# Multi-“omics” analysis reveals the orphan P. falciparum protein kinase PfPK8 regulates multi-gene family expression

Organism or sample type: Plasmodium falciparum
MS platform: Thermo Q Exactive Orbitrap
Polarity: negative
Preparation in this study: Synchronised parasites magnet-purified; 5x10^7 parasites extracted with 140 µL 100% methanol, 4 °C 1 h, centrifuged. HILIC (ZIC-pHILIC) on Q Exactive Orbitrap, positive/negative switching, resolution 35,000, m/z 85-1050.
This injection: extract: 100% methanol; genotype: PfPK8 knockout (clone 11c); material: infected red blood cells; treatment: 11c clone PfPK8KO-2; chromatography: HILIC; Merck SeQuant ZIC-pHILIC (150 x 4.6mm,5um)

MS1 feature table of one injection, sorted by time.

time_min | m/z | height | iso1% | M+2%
4.79 | 112.977 | 3.2e5 | - | -
4.79 | 411.275 | 3.0e5 | - | -
4.79 | 114.069 | 2.6e5 | - | -
4.79 | 408.226 | 2.5e5 | - | -
4.79 | 357.648 | 1.7e5 | - | -
4.79 | 231.124 | 1.7e5 | - | -
4.79 | 171.066 | 1.6e5 | - | -
4.79 | 217.108 | 1.5e5 | - | -
4.79 | 380.175 | 1.5e5 | - | -
4.79 | 112.997 | 1.5e5 | - | -
4.79 | 127.077 | 1.4e5 | - | -
4.79 | 189.113 | 1.4e5 | - | -
4.79 | 255.269 | 1.4e5 | - | -
4.79 | 149.090 | 1.3e5 | - | -
4.79 | 97.066 | 1.3e5 | - | -
4.79 | 141.056 | 1.2e5 | - | -
4.79 | 187.134 | 1.2e5 | - | -
4.79 | 283.307 | 1.1e5 | - | -
4.79 | 464.304 | 1.1e5 | - | -
4.79 | 267.615 | 1.0e5 | - | -
4.79 | 575.293 | 1.0e5 | - | -
4.79 | 512.300 | 9.5e4 | - | -
4.79 | 315.181 | 9.2e4 | - | -
4.79 | 497.335 | 9.1e4 | - | -
4.79 | 189.077 | 8.9e4 | - | -
4.79 | 273.134 | 8.7e4 | - | -
4.79 | 211.145 | 8.1e4 | - | -
4.79 | 152.535 | 7.9e4 | - | -
4.79 | 169.087 | 7.9e4 | - | -
4.79 | 87.009 | 7.8e4 | - | -
4.81 | 356.219 | 4.3e5 | - | -
4.81 | 391.209 | 4.1e5 | - | -
4.81 | 242.140 | 4.0e5 | - | -
4.81 | 715.469 | 3.8e5 | - | -
4.81 | 490.307 | 3.7e5 | - | -
4.81 | 241.144 | 3.6e5 | 51 | -
4.81 | 187.061 | 3.5e5 | - | -
4.81 | 483.319 | 3.4e5 | - | -
4.81 | 407.280 | 3.0e5 | - | -
4.81 | 121.077 | 2.9e5 | - | -
4.81 | 381.178 | 2.7e5 | 31 | -
4.81 | 431.251 | 2.7e5 | - | -
4.81 | 438.236 | 2.6e5 | - | -
4.81 | 228.124 | 2.4e5 | - | -
4.81 | 536.236 | 2.4e5 | - | -
4.81 | 357.203 | 2.4e5 | - | -
4.81 | 596.402 | 2.3e5 | - | -
4.81 | 413.241 | 2.3e5 | - | -
4.81 | 272.161 | 2.2e5 | - | -
4.81 | 238.072 | 2.1e5 | - | -
4.81 | 688.331 | 2.1e5 | - | -
4.81 | 285.171 | 2.1e5 | - | -
4.81 | 157.051 | 2.0e5 | - | -
4.81 | 257.139 | 1.9e5 | - | -
4.81 | 1096.474 | 1.9e5 | - | -
4.81 | 525.236 | 1.9e5 | - | -
4.81 | 271.155 | 1.8e5 | - | -
4.81 | 665.327 | 1.8e5 | - | -
4.81 | 299.187 | 1.7e5 | - | -
4.81 | 763.364 | 1.6e5 | - | -
4.81 | 599.306 | 1.6e5 | - | -
4.81 | 286.177 | 1.6e5 | - | -
4.81 | 892.406 | 1.6e5 | 65 | -
4.81 | 306.077 | 1.5e5 | - | -
4.81 | 107.061 | 1.5e5 | - | -
4.81 | 484.302 | 1.5e5 | - | -
4.81 | 143.035 | 1.5e5 | - | -
4.81 | 203.093 | 1.4e5 | - | -
4.81 | 384.845 | 1.4e5 | - | -
4.81 | 470.226 | 1.3e5 | - | -
4.81 | 467.324 | 1.3e5 | - | -
4.81 | 173.118 | 1.3e5 | - | -
4.81 | 423.225 | 1.3e5 | - | -
4.81 | 227.092 | 1.3e5 | - | -
4.81 | 585.290 | 1.3e5 | - | -
4.81 | 241.108 | 1.2e5 | - | -
4.81 | 311.131 | 1.2e5 | - | -
4.81 | 230.140 | 1.1e5 | - | -
4.81 | 536.505 | 1.1e5 | - | -
4.81 | 186.114 | 1.1e5 | - | -
4.81 | 245.103 | 1.1e5 | - | -
4.81 | 175.098 | 1.0e5 | - | -
4.81 | 213.077 | 1.0e5 | - | -
4.81 | 366.215 | 9.8e4 | - | -
4.81 | 391.151 | 9.8e4 | - | -
4.81 | 716.305 | 9.7e4 | - | -
4.81 | 660.280 | 9.2e4 | - | -
4.81 | 761.357 | 8.9e4 | - | -
4.81 | 169.051 | 8.9e4 | - | -
4.81 | 178.098 | 8.6e4 | - | -
4.81 | 155.071 | 8.5e4 | - | -
4.81 | 271.167 | 8.4e4 | - | -
4.81 | 153.092 | 8.1e4 | - | -
4.81 | 199.061 | 8.0e4 | - | -
4.81 | 113.061 | 5.0e4 | - | -
4.82 | 241.156 | 4.0e5 | - | -
4.82 | 143.071 | 3.9e5 | - | -
4.82 | 229.156 | 2.8e5 | - | -
4.82 | 445.700 | 2.7e5 | 63 | -
4.82 | 113.024 | 1.4e5 | - | -
4.82 | 170.082 | 1.4e5 | - | -
4.82 | 152.072 | 1.3e5 | - | -
4.82 | 264.117 | 1.2e5 | - | -
4.82 | 259.119 | 1.2e5 | - | -
4.82 | 501.666 | 9.7e4 | - | -
4.82 | 725.326 | 9.2e4 | - | -
4.82 | 470.286 | 8.4e4 | - | -
4.82 | 215.140 | 8.2e4 | - | -
4.82 | 564.317 | 7.5e4 | - | -
4.84 | 440.252 | 2.4e5 | - | -
4.84 | 169.098 | 2.3e5 | - | -
4.84 | 117.056 | 1.4e5 | - | -
4.84 | 227.140 | 1.3e5 | - | -
4.84 | 173.046 | 1.3e5 | - | -
4.84 | 595.420 | 7.2e4 | - | -
4.84 | 208.062 | 5.5e4 | - | -
4.84 | 172.098 | 5.2e4 | - | -
4.85 | 145.051 | 3.2e5 | - | -
4.85 | 226.164 | 1.9e5 | - | -
4.85 | 491.308 | 6.3e4 | - | -
4.87 | 369.251 | 3.3e5 | 19 | -
4.87 | 255.262 | 1.9e5 | - | -
4.87 | 85.029 | 9.4e4 | - | -
4.87 | 647.618 | 5.8e4 | - | -
4.88 | 164.035 | 3.0e5 | - | -
4.88 | 165.019 | 1.9e5 | - | -
4.88 | 90.953 | 6.8e4 | - | -
4.88 | 867.561 | 6.0e4 | - | -
4.90 | 190.054 | 1.7e5 | - | -
4.90 | 769.502 | 7.1e4 | - | -
4.90 | 648.628 | 7.0e4 | - | -
4.90 | 305.249 | 5.4e4 | - | -
4.90 | 103.040 | 5.4e4 | - | -
4.91 | 405.227 | 6.8e4 | - | -
4.91 | 851.614 | 6.7e4 | - | -
4.91 | 986.753 | 5.5e4 | - | -
4.91 | 224.166 | 5.5e4 | - | -
4.91 | 107.997 | 5.4e4 | - | -
4.91 | 566.553 | 5.2e4 | - | -
4.91 | 231.135 | 4.5e4 | - | -
4.93 | 112.994 | 2.0e5 | - | -
4.93 | 359.125 | 6.9e4 | - | -
4.93 | 120.046 | 6.2e4 | - | -
4.93 | 779.568 | 5.5e4 | - | -
4.93 | 729.528 | 4.7e4 | - | -
4.95 | 255.270 | 7.9e4 | - | -
4.96 | 201.124 | 1.4e5 | - | -
4.96 | 205.606 | 4.8e4 | - | -
4.98 | 412.220 | 1.5e5 | - | -
4.98 | 255.197 | 8.0e4 | - | -
4.98 | 537.509 | 5.8e4 | - | -
4.98 | 112.999 | 5.6e4 | - | -
4.99 | 283.308 | 7.2e4 | - | -
4.99 | 91.174 | 6.0e4 | - | -
4.99 | 155.071 | 5.9e4 | - | -
5.01 | 87.045 | 1.5e5 | - | -
5.01 | 635.488 | 7.4e4 | - | -
5.01 | 644.600 | 5.1e4 | - | -
5.02 | 832.599 | 9.7e4 | - | -
5.04 | 375.188 | 4.8e4 | - | -
5.05 | 308.125 | 2.2e5 | - | -
5.05 | 758.570 | 7.3e4 | - | -
5.05 | 828.575 | 6.4e4 | - | -
5.05 | 763.504 | 4.6e4 | - | -
5.07 | 112.979 | 1.2e5 | - | -
5.08 | 267.146 | 1.0e5 | - | -
5.10 | 309.129 | 4.9e4 | - | -
5.13 | 417.199 | 1.3e5 | 14 | -
5.13 | 832.581 | 8.1e4 | - | -
5.13 | 158.082 | 5.8e4 | - | -
5.13 | 90.953 | 5.6e4 | - | -
5.13 | 161.046 | 5.0e4 | - | -
5.13 | 94.068 | 4.8e4 | - | -
5.15 | 147.030 | 6.4e4 | - | -
5.15 | 357.089 | 5.5e4 | - | -
5.15 | 671.467 | 5.1e4 | - | -
5.15 | 130.051 | 4.6e4 | - | -
5.15 | 826.562 | 4.5e4 | - | -
5.20 | 131.035 | 8.9e4 | - | -
5.20 | 181.072 | 4.5e4 | - | -
5.21 | 125.900 | 1.4e5 | - | -
5.21 | 243.135 | 1.2e5 | - | -
5.21 | 832.601 | 9.2e4 | - | -
5.21 | 354.052 | 7.2e4 | - | -
5.23 | 803.564 | 6.5e4 | - | -
5.24 | 830.596 | 8.1e4 | - | -
5.26 | 144.067 | 1.8e5 | - | -
5.26 | 373.172 | 7.3e4 | - | -
5.26 | 200.174 | 5.1e4 | - | -
5.27 | 700.501 | 1.0e5 | - | -
5.27 | 413.198 | 7.0e4 | - | -
5.27 | 91.174 | 6.2e4 | - | -
5.29 | 112.978 | 2.2e5 | - | -
5.29 | 778.568 | 1.1e5 | - | -
5.29 | 237.080 | 6.9e4 | - | -
5.29 | 208.096 | 4.9e4 | - | -
5.29 | 193.123 | 4.6e4 | - | -
5.31 | 805.583 | 2.0e5 | - | -
5.32 | 446.086 | 5.4e4 | - | -
5.34 | 255.205 | 1.4e5 | - | -
